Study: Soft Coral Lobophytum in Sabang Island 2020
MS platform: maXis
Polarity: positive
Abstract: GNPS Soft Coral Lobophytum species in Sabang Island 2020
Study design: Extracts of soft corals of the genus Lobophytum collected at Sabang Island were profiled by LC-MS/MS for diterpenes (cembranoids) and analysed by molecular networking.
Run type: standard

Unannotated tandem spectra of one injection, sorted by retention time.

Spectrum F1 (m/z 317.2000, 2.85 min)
strong (>30%): 93.038 95.053 105.039 107.056 119.057 121.072 131.058 133.074 145.076 149.072 157.079 159.094 161.073 183.097

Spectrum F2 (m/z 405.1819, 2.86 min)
strong (>30%): 345.158 373.190 403.202 405.184
medium (5-30%): 165.068 207.043 301.130 331.143 333.197 343.179 359.143 371.174 387.204 389.184

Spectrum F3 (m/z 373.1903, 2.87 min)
strong (>30%): 313.130 327.147 371.174 373.192
medium (5-30%): 119.057 163.050 257.100 314.133 328.148 341.162 355.178
weak (<5%): 173.037 201.072 339.143

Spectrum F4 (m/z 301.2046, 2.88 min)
strong (>30%): 93.036 95.017 105.039 107.056 119.057 121.074 131.058 133.075 145.077 149.072 159.092 161.073 163.089 175.091

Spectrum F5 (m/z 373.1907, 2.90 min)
strong (>30%): 371.175 373.190
medium (5-30%): 175.089 313.129 327.148 341.163 355.182
weak (<5%): 135.017 161.073 173.074 201.072 247.917 314.132 357.193

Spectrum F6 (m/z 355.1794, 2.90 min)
strong (>30%): 355.178
medium (5-30%): 119.057 123.055 131.059 133.073 145.074 147.096 163.087 173.073 175.091 185.075 314.198 337.162 353.161

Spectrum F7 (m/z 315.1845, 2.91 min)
strong (>30%): 105.039 107.056 119.057 131.058 133.075 135.055 143.060 147.056 147.092 157.078 159.093 161.073 173.073 175.089

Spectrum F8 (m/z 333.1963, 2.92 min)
strong (>30%): 105.039 107.055 119.057 131.058 135.054 145.076 147.056 149.071 157.077 159.094 161.072 165.068 173.074 175.089

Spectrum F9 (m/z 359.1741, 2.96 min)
strong (>30%): 357.193 359.173
medium (5-30%): 105.039 107.054 119.056 131.062 135.056 145.075 161.073 205.101 213.067 329.200 343.178 357.152

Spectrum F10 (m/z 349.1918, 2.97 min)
strong (>30%): 105.040 107.055 119.057 131.059 133.075 135.054 143.060 145.077 157.078 161.074 163.089 169.078 171.096 173.075

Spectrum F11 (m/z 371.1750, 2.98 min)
strong (>30%): 355.178 371.175
medium (5-30%): 123.054 160.064 187.052 201.069 297.135 313.131 325.130 339.147 341.162 353.163 354.168 369.158

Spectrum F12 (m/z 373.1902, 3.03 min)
strong (>30%): 355.179 371.174 373.189
medium (5-30%): 147.057 173.110 313.132 327.147 327.185 329.196 341.161 356.182
weak (<5%): 159.054 257.099 276.970

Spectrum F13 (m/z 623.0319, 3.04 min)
strong (>30%): 540.004 623.031
medium (5-30%): 331.945 351.951 393.964 413.971 415.965 455.983 475.990 477.986 541.008 558.015
weak (<5%): 395.959 457.980

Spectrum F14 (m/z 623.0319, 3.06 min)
strong (>30%): 540.004 623.031
medium (5-30%): 331.944 351.950 393.964 413.971 415.966 455.982 475.990 477.986 541.007 558.015
weak (<5%): 289.931 457.980

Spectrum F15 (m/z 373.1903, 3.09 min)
strong (>30%): 339.184 371.174 373.190
medium (5-30%): 149.033 189.069 271.117 325.169 327.145 327.184 340.187 354.170 355.179
weak (<5%): 161.072 341.169

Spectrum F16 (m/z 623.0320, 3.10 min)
strong (>30%): 540.004 623.032
medium (5-30%): 331.944 351.952 393.963 413.970 415.966 455.984 475.989 477.986 541.005 558.013
weak (<5%): 289.931 457.978

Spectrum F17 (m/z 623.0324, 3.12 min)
strong (>30%): 540.005 623.031
medium (5-30%): 331.945 351.951 393.962 413.970 415.966 455.983 475.990 477.985 541.007 558.015
weak (<5%): 289.931 457.977

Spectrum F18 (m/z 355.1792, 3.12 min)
strong (>30%): 355.180
medium (5-30%): 81.039 91.019 107.056 121.040 123.054 157.077 159.095 173.074 177.068 227.126 329.197 337.168 353.163

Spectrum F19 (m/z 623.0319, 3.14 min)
strong (>30%): 477.986 540.004 623.032
medium (5-30%): 289.930 331.943 351.953 393.963 413.970 415.967 455.983 475.990 541.007 558.016
weak (<5%): 353.947

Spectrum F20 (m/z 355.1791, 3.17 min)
strong (>30%): 355.179
medium (5-30%): 107.055 121.074 149.070 161.073 353.167
weak (<5%): 111.057 135.055 149.037 211.134 249.131 253.019 285.131 337.164

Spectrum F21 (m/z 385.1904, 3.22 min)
strong (>30%): 385.191
medium (5-30%): 353.165
weak (<5%): 91.021 105.040 107.055 119.057 131.058 137.067 161.073 175.005 299.120 313.130 325.203 383.180

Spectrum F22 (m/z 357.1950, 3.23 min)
strong (>30%): 355.179 357.195
weak (<5%): 105.040 119.055 121.071 145.075 147.054 151.052 157.077 161.071 163.054 173.072 217.104 329.199

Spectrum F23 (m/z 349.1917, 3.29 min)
strong (>30%): 105.040 119.057 123.053 131.059 133.075 135.055 143.060 145.075 147.055 149.071 157.079 161.073 175.090 177.071

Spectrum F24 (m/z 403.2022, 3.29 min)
strong (>30%): 403.202
medium (5-30%): 163.051 289.088 341.165 343.177 345.157 357.157 369.163 371.177 373.155 373.191 385.190 401.186 401.222

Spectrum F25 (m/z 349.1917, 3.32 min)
strong (>30%): 93.038 105.039 109.035 119.057 121.072 123.053 131.060 133.074 135.054 145.076 147.056 149.071 161.074 177.070

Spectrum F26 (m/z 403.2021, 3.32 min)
strong (>30%): 403.202
medium (5-30%): 163.050 343.178 345.158 355.183 357.161 359.135 371.175 373.189 385.190 387.173 387.204 401.186 401.223

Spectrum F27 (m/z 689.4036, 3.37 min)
strong (>30%): 339.184 355.179 357.195
medium (5-30%): 285.134 325.166 340.187 341.198 353.163 356.184 358.198 359.209 371.174 373.189 689.403

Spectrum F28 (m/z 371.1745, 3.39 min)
strong (>30%): 371.174
medium (5-30%): 339.184 355.179 369.160
weak (<5%): 95.019 105.041 149.069 187.052 189.070 218.075 311.155 340.185 353.161 369.198

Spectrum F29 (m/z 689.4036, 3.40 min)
strong (>30%): 355.179 357.194
medium (5-30%): 325.166 339.183 340.187 341.197 353.161 356.182 358.197 359.209 371.175 373.188 387.206 689.401

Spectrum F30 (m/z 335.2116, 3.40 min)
strong (>30%): 105.040 107.055 109.035 119.057 121.037 121.073 133.075 135.054 143.059 145.076 149.071 157.077 161.073 165.069

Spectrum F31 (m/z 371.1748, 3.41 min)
strong (>30%): 369.158 371.174
medium (5-30%): 91.020 341.162 355.180
weak (<5%): 58.922 119.058 149.069 161.071 231.054 267.042 273.098 339.181 343.179

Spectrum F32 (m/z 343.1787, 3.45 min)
strong (>30%): 343.179
medium (5-30%): 105.039 119.058 131.060 133.074 135.056 143.058 147.055 147.093 157.077 161.074 163.053 165.069 341.198

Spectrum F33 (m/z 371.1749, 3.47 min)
strong (>30%): 371.174
medium (5-30%): 121.074 189.068 243.121 273.095 339.182 340.191 341.167 355.174 369.159 369.193
weak (<5%): 105.037 119.055 185.077

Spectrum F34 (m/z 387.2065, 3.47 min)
strong (>30%): 355.179 385.190 387.207
medium (5-30%): 287.114 299.112 303.107 313.130 329.161 353.163 356.186 357.197 369.155 371.173
weak (<5%): 327.185

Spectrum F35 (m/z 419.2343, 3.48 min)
strong (>30%): 419.235
medium (5-30%): 357.193 387.205 389.185 417.186 417.220
weak (<5%): 317.162 345.198 355.179 358.197 359.206 388.210 401.222 403.201

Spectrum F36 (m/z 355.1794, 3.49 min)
strong (>30%): 355.179
weak (<5%): 93.037 107.054 109.036 121.072 133.073 135.059 149.070 151.087 157.078 171.094 191.089 325.166 353.164

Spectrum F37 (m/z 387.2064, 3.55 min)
strong (>30%): 355.178 385.193 387.206
medium (5-30%): 353.163 356.181 369.192 385.154
weak (<5%): 287.114 299.114 327.183 343.177 357.160 371.178 373.192

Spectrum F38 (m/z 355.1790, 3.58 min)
strong (>30%): 355.179
medium (5-30%): 337.171
weak (<5%): 93.037 105.038 107.055 109.037 121.074 151.049 161.072 169.080 175.090 211.132 339.187 353.165

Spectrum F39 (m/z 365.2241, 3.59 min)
strong (>30%): 105.039 107.054 121.073 133.074 135.054 145.076 149.071 157.078 159.093 161.073 173.073 175.091 297.173 315.184

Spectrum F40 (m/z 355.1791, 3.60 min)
strong (>30%): 355.179
weak (<5%): 105.041 119.057 121.072 131.059 133.073 143.059 147.091 159.096 171.093 325.167 327.185 337.169 353.161

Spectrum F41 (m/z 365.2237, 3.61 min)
strong (>30%): 105.039 107.056 119.057 121.072 123.052 133.075 135.055 145.076 149.071 151.051 157.077 161.073 175.089 177.069

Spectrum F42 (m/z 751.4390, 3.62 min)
strong (>30%): 355.179 387.207
medium (5-30%): 356.183 357.195 371.175 373.191 385.191 388.211 389.188 389.220 417.220 419.234
weak (<5%): 403.200 405.221

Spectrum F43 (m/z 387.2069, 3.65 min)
strong (>30%): 355.178 385.192 387.207
medium (5-30%): 356.180 385.155
weak (<5%): 287.114 313.129 325.206 327.184 343.183 353.163 357.183 369.194 371.174

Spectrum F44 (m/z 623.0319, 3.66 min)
strong (>30%): 540.004 623.032
medium (5-30%): 331.943 351.950 393.964 413.970 415.967 455.982 475.990 477.986 541.007 558.016
weak (<5%): 289.929 457.980

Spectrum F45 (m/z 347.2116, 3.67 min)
strong (>30%): 105.039 119.057 123.016 131.059 133.075 135.054 145.077 147.056 149.071 157.078 159.056 159.094 161.072 177.069

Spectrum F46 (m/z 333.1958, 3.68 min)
strong (>30%): 105.040 109.035 119.057 131.059 133.074 143.060 145.076 147.055 149.071 157.078 159.094 161.073 187.091 333.195

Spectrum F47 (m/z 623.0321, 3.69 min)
strong (>30%): 477.986 540.004 623.032
medium (5-30%): 289.931 331.944 351.953 393.963 413.971 415.968 455.982 457.977 475.990 541.007 558.015

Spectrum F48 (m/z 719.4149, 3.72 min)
strong (>30%): 355.179 387.207
medium (5-30%): 356.183 357.192 388.211 389.217
weak (<5%): 369.196 385.191

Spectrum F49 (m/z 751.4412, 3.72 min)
strong (>30%): 355.179 387.207
medium (5-30%): 356.183 388.210 389.217
weak (<5%): 357.188 369.196 385.191 417.217 419.235

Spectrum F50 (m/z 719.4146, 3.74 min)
strong (>30%): 355.179 387.207
medium (5-30%): 356.183 357.194 388.210
weak (<5%): 353.164 369.194 373.191 385.192 389.217

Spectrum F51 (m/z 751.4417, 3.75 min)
strong (>30%): 355.180 387.207
medium (5-30%): 356.183 388.210 389.217
weak (<5%): 369.195 385.191

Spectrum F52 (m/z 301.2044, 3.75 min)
strong (>30%): 105.038 119.057 145.076 157.078 159.093 175.090
medium (5-30%): 95.017 107.056 131.059 133.075 147.091 161.073 171.095 173.110

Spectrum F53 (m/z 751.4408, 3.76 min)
strong (>30%): 355.179 387.207
medium (5-30%): 356.183 388.211 389.216
weak (<5%): 369.196 373.191 385.190

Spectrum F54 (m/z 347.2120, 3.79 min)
strong (>30%): 91.022 105.039 107.055 109.035 119.057 123.016 131.059 133.075 145.076 147.055 149.071 157.078 161.073 165.068

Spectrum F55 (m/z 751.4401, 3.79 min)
strong (>30%): 355.179 387.207
medium (5-30%): 356.183 357.193 385.191 388.210 389.219
weak (<5%): 327.183 369.194 371.173 373.190 391.201 419.234

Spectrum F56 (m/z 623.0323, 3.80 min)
strong (>30%): 477.986 540.004 623.032
medium (5-30%): 331.943 351.953 393.964 413.970 415.967 455.985 475.990 541.006 558.016
weak (<5%): 289.930 457.981

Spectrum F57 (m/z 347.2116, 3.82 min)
strong (>30%): 93.038 105.039 107.055 119.057 131.059 133.075 145.076 147.056 149.072 157.077 159.056 161.073 165.068 347.211

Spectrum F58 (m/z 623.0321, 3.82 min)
strong (>30%): 477.985 540.004 623.032
medium (5-30%): 289.931 331.944 351.952 393.964 413.971 415.967 455.982 475.990 541.007 558.016
weak (<5%): 457.981

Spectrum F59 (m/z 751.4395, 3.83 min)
strong (>30%): 355.179 387.207
medium (5-30%): 356.183 357.191 385.190 388.209 389.189 389.216
weak (<5%): 371.177 373.191 385.157 391.202 401.220 403.202

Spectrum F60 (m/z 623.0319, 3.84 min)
strong (>30%): 540.004 623.032
medium (5-30%): 331.943 351.950 393.964 413.971 415.967 455.983 475.989 477.985 541.007 558.015
weak (<5%): 289.933 457.978
